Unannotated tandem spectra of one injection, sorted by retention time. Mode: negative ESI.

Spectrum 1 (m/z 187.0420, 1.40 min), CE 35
78.9588 78
96.9693 100
108.0200 4
115.0206 5
151.0259 14
187.0416 3

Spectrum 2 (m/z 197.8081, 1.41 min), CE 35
78.9587 5
160.8418 38
162.8388 100
197.8078 42

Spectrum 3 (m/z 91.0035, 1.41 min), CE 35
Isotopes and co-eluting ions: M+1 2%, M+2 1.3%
59.7208 100
64.9840 98

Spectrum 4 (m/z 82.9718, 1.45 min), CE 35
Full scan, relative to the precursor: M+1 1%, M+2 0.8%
66.9589 100
82.9718 57

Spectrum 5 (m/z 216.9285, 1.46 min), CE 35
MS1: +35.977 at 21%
78.9588 100
80.9745 6
81.9127 3
89.0240 3
96.9599 42
96.9693 71
110.0711 2
113.0598 2
116.9282 3
120.8992 4
127.8700 11
128.8703 5
129.8671 3
154.8980 18
170.8835 3
170.8931 11
187.0723 3
198.9176 4

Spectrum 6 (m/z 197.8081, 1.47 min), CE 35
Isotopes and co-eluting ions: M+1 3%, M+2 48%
78.9588 5
160.8418 37
162.8389 100
197.8078 41

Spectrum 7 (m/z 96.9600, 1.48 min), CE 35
78.9588 100
79.9571 8
96.9598 17

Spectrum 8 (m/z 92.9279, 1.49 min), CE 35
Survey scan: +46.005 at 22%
59.8511 12
65.7621 13
67.5533 15
67.5725 15
68.4082 15
77.8795 14
82.7334 13
92.9278 100

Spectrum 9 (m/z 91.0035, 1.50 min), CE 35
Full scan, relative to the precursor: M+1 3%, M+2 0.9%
55.2106 65
56.4813 83
72.9929 100
79.1649 63

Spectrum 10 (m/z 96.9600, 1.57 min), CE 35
78.9588 100
79.9571 17
96.9598 41

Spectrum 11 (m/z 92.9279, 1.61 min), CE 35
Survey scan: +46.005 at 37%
54.5334 13
64.0182 12
64.5682 14
64.9062 13
70.5228 12
70.7471 13
74.2882 13
92.9277 100

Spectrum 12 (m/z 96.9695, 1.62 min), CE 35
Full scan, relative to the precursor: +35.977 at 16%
78.9588 100
79.9571 25
96.9693 9

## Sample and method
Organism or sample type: Homo sapiens
Instrument: Thermo Fusion Tribrid Orbitrap
This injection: material: colon biopsy; clinical group: ulcerative colitis; treatment: before FMT-AID; chromatography: Reversed phase; ACQUITY UPLC CSH C18 (100 x 1 mm, 1.7 um); sample source: Biopsy
Title: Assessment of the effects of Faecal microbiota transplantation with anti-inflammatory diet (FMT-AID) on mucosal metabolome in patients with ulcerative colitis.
